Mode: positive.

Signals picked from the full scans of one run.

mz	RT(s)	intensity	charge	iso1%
655.755	236	9.5e3	-	-
655.151	236	6.8e3	-	-
783.670	236	5.9e3	-	-
908.991	236	8.3e3	-	-
908.743	236	7.2e3	2	82
782.562	236	5.8e3	-	-
773.670	236	5.5e3	-	-
758.572	236	5.7e3	-	-
782.573	237	5.2e3	-	-
760.583	238	1.0e4	-	-
255.942	238	8.8e3	-	-
942.228	238	4.5e3	-	-
317.131	241	1.5e4	-	-
188.919	241	1.3e4	-	-
331.112	241	9.4e3	-	-
280.095	241	6.6e3	-	-
273.956	241	6.0e3	-	-
255.945	242	9.1e3	-	-
786.595	242	4.9e3	-	-
805.194	243	8.2e3	2	56
804.952	243	4.4e3	-	-
761.592	244	4.8e3	-	-
658.250	245	4.7e3	-	-
512.197	245	1.0e4	-	-
427.269	247	5.1e3	-	-
658.257	247	4.7e3	-	-
366.139	248	8.5e3	-	-
788.618	248	4.8e3	1	66
255.942	248	7.5e3	-	-
296.117	248	7.4e3	-	-
833.719	248	9.1e3	-	-
279.092	248	8.5e3	-	-
833.215	248	5.3e3	-	-
833.472	248	8.2e3	2	85
375.234	250	5.2e3	-	-
255.945	250	9.0e3	-	-
368.242	251	5.1e3	-	-
213.146	252	5.4e3	-	-
861.738	252	8.8e3	-	-
861.489	253	5.0e3	1	63
357.137	253	4.6e3	-	-
471.184	253	3.3e4	1	18
261.110	253	5.7e3	-	-
266.174	254	6.8e3	-	-
226.178	254	6.3e3	-	-
226.182	254	5.1e3	-	-
479.144	257	2.9e4	1	18
217.578	257	5.2e3	-	-
206.070	257	5.0e3	-	-
202.215	257	1.2e4	-	-
290.074	257	9.0e3	-	-
398.342	257	4.3e3	-	-
353.230	259	7.0e3	-	-
858.484	259	5.1e3	-	-
353.226	259	6.6e3	-	-
199.182	261	1.7e4	-	-
262.239	261	1.3e4	-	-
262.236	261	1.1e4	-	-
177.950	262	4.8e3	-	-
112.977	262	1.3e4	-	-
252.636	263	2.3e4	-	-
504.262	263	1.7e4	1	28
236.999	263	5.3e3	-	-
488.295	263	1.3e4	1	31
414.299	263	4.9e3	-	-
231.907	264	6.8e3	-	-
255.942	265	9.4e3	-	-
216.098	265	5.3e3	-	-
181.084	265	5.1e3	-	-
218.151	266	5.2e3	-	-
255.945	267	1.0e4	-	-
177.951	269	4.6e3	-	-
255.945	270	9.9e3	-	-
198.940	271	1.5e4	-	-
188.919	271	1.3e4	-	-
316.054	271	1.3e4	-	-
318.877	271	1.1e4	-	-
280.097	271	7.6e3	-	-
231.907	271	7.4e3	-	-
557.220	274	9.7e3	-	-
239.962	274	7.3e3	-	-
255.942	275	1.0e4	-	-
272.933	276	7.9e3	-	-
287.170	276	6.4e3	-	-
367.136	277	6.5e3	-	-
236.999	277	5.0e3	-	-
250.177	278	1.4e4	-	-
215.093	279	5.1e3	-	-
208.943	279	6.4e3	-	-
301.074	280	4.6e3	-	-
237.002	281	5.1e3	-	-
271.184	282	9.3e3	-	-
271.188	282	9.5e3	-	-
255.945	282	1.2e4	-	-
247.176	283	5.3e3	-	-
292.153	284	1.9e4	1	14
292.150	284	1.8e4	1	14
583.253	284	6.7e3	-	-
167.548	285	4.3e3	-	-
236.999	286	5.9e3	-	-
255.945	286	1.1e4	-	-
130.966	287	2.6e4	-	-
491.237	288	4.4e3	-	-
239.966	289	8.0e3	-	-
231.907	290	6.9e3	-	-
353.156	290	5.1e3	-	-
272.933	291	8.2e3	-	-
309.131	291	1.1e4	-	-
126.990	292	4.8e3	-	-
274.442	294	1.8e4	-	-
299.182	294	2.9e4	1	14
472.298	294	5.3e3	-	-
255.945	294	1.1e4	-	-
488.267	294	6.3e3	-	-
472.305	294	5.1e3	1	33
236.999	297	5.0e3	-	-
344.219	298	4.8e3	-	-
288.291	299	7.2e3	-	-
245.077	299	5.8e3	-	-
385.305	299	5.3e3	-	-
126.989	299	5.1e3	-	-
126.993	300	5.1e3	-	-
88.952	301	2.4e4	-	-
188.919	301	1.2e4	-	-
316.055	301	1.1e4	-	-
316.933	301	7.4e3	-	-
100.111	301	6.4e3	-	-
273.955	301	5.9e3	-	-
414.299	301	1.7e4	1	21
167.011	301	1.6e4	-	-
255.942	301	1.2e4	-	-
129.978	301	4.2e3	-	-
272.257	301	8.3e3	-	-
272.933	301	8.0e3	-	-
254.246	301	6.2e3	-	-
272.936	303	7.9e3	-	-
288.287	305	2.8e4	1	19
231.904	305	6.2e3	-	-
443.230	305	4.3e3	-	-
414.336	306	4.9e3	1	33
218.151	306	5.7e3	-	-
244.264	306	4.9e3	-	-
147.035	306	4.5e3	-	-
535.205	306	1.7e4	1	23
318.105	306	1.1e4	1	16
215.158	307	3.3e4	-	-
126.990	307	5.1e3	-	-
254.246	308	2.7e4	1	17
126.994	308	4.9e3	-	-
214.252	309	2.0e4	-	-
123.040	309	1.3e4	-	-
158.960	310	1.0e4	-	-
348.988	310	6.4e3	-	-
350.984	310	6.4e3	-	-
177.953	311	4.7e3	-	-
256.299	311	7.1e3	-	-
239.966	312	8.1e3	-	-
272.933	312	8.0e3	-	-
228.267	312	5.9e3	-	-
230.246	313	2.3e4	1	14
255.945	313	1.1e4	-	-
344.278	314	1.2e4	1	19
255.942	315	1.1e4	-	-
236.999	315	5.5e3	-	-
185.113	316	7.2e3	-	-
147.035	316	4.4e3	-	-
238.216	316	5.5e3	-	-
839.462	317	5.5e3	-	-
839.661	317	4.7e3	-	-
160.985	318	6.9e3	-	-
231.907	318	6.7e3	-	-
218.151	318	5.2e3	-	-
73.531	318	4.3e3	-	-
603.533	318	4.3e3	-	-
320.256	319	7.3e3	1	22
174.127	319	2.3e4	1	12
298.274	319	1.4e4	1	22
255.945	320	1.1e4	-	-
324.235	320	1.5e4	1	20
272.936	321	7.9e3	-	-
168.029	321	4.5e3	-	-
331.142	323	6.8e3	1	15
605.550	323	5.5e3	-	-
236.999	323	5.5e3	-	-
227.198	324	7.3e3	-	-
227.201	324	6.8e3	-	-
437.193	325	2.2e4	1	24
453.167	325	6.4e3	1	30
415.210	325	7.3e3	1	27
139.017	325	5.1e3	-	-
429.369	326	2.2e4	1	26
346.198	327	1.8e4	-	-
459.465	327	1.9e4	-	-
82.014	327	6.8e3	-	-
307.128	327	4.8e3	-	-
238.109	327	1.8e4	2	25
159.075	327	5.7e3	-	-
325.139	327	5.0e3	-	-
272.933	328	8.2e3	-	-
370.296	329	8.4e3	-	-
134.116	329	5.5e3	-	-
337.234	329	5.4e3	1	21
293.205	330	6.6e3	-	-
468.309	330	4.7e3	-	-
231.907	330	6.4e3	-	-
225.090	330	4.6e3	-	-
362.891	331	2.4e4	-	-
88.951	331	1.8e4	-	-
241.981	331	1.8e4	-	-
188.920	331	1.4e4	-	-
151.034	331	7.9e3	1	11
100.111	331	5.0e3	-	-
77.038	331	4.7e3	-	-
229.143	331	4.3e3	-	-
539.208	331	1.1e4	1	25
239.966	331	8.2e3	-	-
318.300	331	2.6e4	1	19
310.234	331	1.4e4	-	-
258.278	331	4.8e3	-	-
236.999	332	5.0e3	-	-
531.266	332	5.2e3	1	34
459.377	333	7.0e3	1	29
627.533	333	5.5e3	-	-
272.200	333	1.6e4	-	-
144.979	334	4.6e3	-	-
255.942	335	1.1e4	-	-
455.385	335	8.4e3	-	-
312.288	335	6.2e3	-	-
272.933	336	7.4e3	-	-
426.259	336	5.1e3	1	30
382.316	337	1.2e4	1	23
360.240	337	9.7e3	-	-
175.132	337	7.2e3	-	-
399.074	337	6.2e3	1	29
149.058	337	2.6e4	1	11
321.129	337	2.0e4	1	17
337.436	337	1.0e4	-	-
353.076	338	1.1e4	1	20
253.629	338	9.3e3	2	31
263.201	339	3.0e4	-	-
282.277	339	6.9e3	-	-
476.277	339	5.6e3	1	29
126.994	339	4.4e3	-	-
312.289	340	1.4e4	1	23
246.007	340	5.1e3	-	-
344.116	340	5.6e3	1	20
518.322	340	2.4e4	1	27
278.638	340	7.2e3	-	-
350.252	340	4.5e3	-	-
229.269	341	4.3e3	-	-
266.638	341	5.6e3	-	-
228.270	341	2.6e4	-	-
542.322	341	7.5e3	1	27
491.240	342	4.4e3	-	-
61.007	342	7.4e3	-	-
322.270	343	2.7e4	1	22
252.269	343	1.3e4	-	-
264.268	343	1.0e4	-	-
282.583	343	5.3e3	-	-
384.241	343	4.4e3	-	-
255.945	344	1.0e4	-	-
231.904	344	5.3e3	-	-
272.933	344	6.8e3	-	-
149.058	344	8.9e3	-	-
239.962	345	7.0e3	1	27
430.404	345	4.8e3	1	29
416.336	345	1.8e4	1	25
445.338	345	4.4e3	-	-
393.260	346	6.1e3	1	23
410.269	346	6.0e3	1	30
242.285	346	1.6e4	-	-
396.298	346	1.5e4	1	23
410.264	346	5.7e3	-	-
490.224	346	5.4e3	-	-
311.257	346	4.3e3	-	-
245.615	347	6.8e3	-	-
474.255	347	5.3e3	-	-
255.942	347	9.8e3	-	-
447.181	347	6.6e3	1	22
627.532	348	5.2e3	-	-
516.305	348	1.7e4	1	24
398.316	348	1.3e4	1	29
308.616	348	6.3e3	2	34
494.553	348	5.9e3	-	-
338.303	348	1.1e4	-	-
578.279	348	8.8e3	1	32
466.327	349	7.7e3	1	25
304.299	349	1.1e4	1	25
432.420	349	8.8e3	1	31
258.278	349	8.0e3	-	-
422.266	350	1.7e4	1	23
502.292	350	1.5e4	1	26
255.193	350	2.0e4	-	-
482.320	350	5.9e3	-	-
277.236	351	6.6e3	-	-
256.299	351	5.3e3	1	19
464.312	351	6.1e3	1	21
322.293	351	5.4e3	1	24
267.143	351	6.7e3	-	-
343.245	352	1.9e4	1	19
511.157	352	1.4e4	1	25
284.292	352	1.1e4	-	-
321.262	352	1.1e4	-	-
527.132	352	8.7e3	1	27
279.233	352	6.3e3	-	-
415.351	353	1.1e4	1	24
478.292	353	3.4e4	1	21
337.273	353	1.4e4	-	-
473.194	353	5.5e3	-	-
258.623	353	5.0e3	-	-
453.277	353	4.8e3	-	-
361.272	354	5.2e3	-	-
280.146	354	1.2e4	-	-
296.293	354	7.3e3	-	-
319.193	354	5.0e3	-	-
267.139	354	7.2e3	-	-
321.622	354	6.2e3	2	38
231.907	354	5.2e3	-	-
391.243	354	5.2e3	-	-
240.099	354	5.1e3	-	-
542.320	355	2.5e4	1	26
604.290	355	9.4e3	1	34
271.660	355	5.4e3	2	49
520.575	355	5.1e3	-	-
544.337	355	2.6e4	1	27
291.645	356	8.4e3	2	33
442.353	356	1.2e4	1	27
255.942	356	8.9e3	-	-
393.260	356	5.7e3	1	26
369.350	356	5.6e3	-	-
440.276	356	5.4e3	1	32
246.125	357	1.5e4	2	26
239.962	357	6.2e3	-	-
483.324	357	1.6e4	1	15
260.638	358	1.4e4	2	31
526.291	358	2.4e4	1	27
255.131	358	4.6e3	-	-
364.319	359	1.0e4	1	23
303.647	359	1.3e4	2	34
350.317	359	5.2e3	-	-
300.601	359	4.4e3	-	-
516.239	360	3.2e4	1	21
478.514	360	2.8e4	-	-
460.280	360	2.4e4	1	20
590.319	360	1.3e4	1	29
250.634	360	6.9e3	2	36
524.277	360	5.4e3	1	33
337.273	360	2.5e4	1	20
455.186	360	1.5e4	1	20
457.398	360	9.7e3	1	28
497.197	360	6.2e3	-	-
457.227	360	5.4e3	1	35
361.271	360	4.2e3	1	30
518.289	360	1.9e4	2	59
298.045	361	2.8e4	-	-
188.918	361	1.2e4	-	-
101.949	361	1.1e4	-	-
231.908	361	7.4e3	-	-
100.111	361	5.5e3	-	-
212.072	361	5.1e3	-	-
330.119	361	1.3e4	-	-
319.195	361	7.9e3	1	17
643.275	361	6.7e3	1	27
603.293	361	6.7e3	-	-
537.254	361	5.8e3	2	39
530.285	361	5.7e3	2	56
507.241	361	4.3e3	-	-
558.294	361	3.3e4	1	22
321.624	361	3.2e4	2	33
542.558	361	2.9e4	-	-
279.818	361	2.7e4	-	-
483.247	361	2.7e4	-	-
621.281	361	2.2e4	1	23
627.298	361	1.8e4	1	57
459.354	361	1.7e4	-	-
330.124	361	1.3e4	-	-
313.634	361	1.2e4	2	46
551.310	361	1.1e4	2	56
521.985	361	1.1e4	-	-
184.072	361	8.8e3	-	-
505.792	361	8.3e3	2	49
550.301	361	6.5e3	2	62
330.617	361	6.4e3	2	30
288.635	361	5.9e3	-	-
372.527	361	5.3e3	3	65
531.824	361	5.3e3	-	-
308.623	361	4.6e3	2	41
581.798	361	4.3e3	2	111
544.576	361	4.2e3	-	-
588.312	362	8.8e3	1	37
327.075	362	5.2e3	-	-
626.271	362	4.2e3	-	-
472.341	363	8.5e3	1	27
255.942	364	7.5e3	-	-
236.999	364	4.6e3	-	-
330.335	365	8.0e3	1	25
386.324	365	8.1e3	1	30
239.966	365	6.9e3	-	-
448.342	365	3.4e4	1	26
616.344	365	1.0e4	1	34
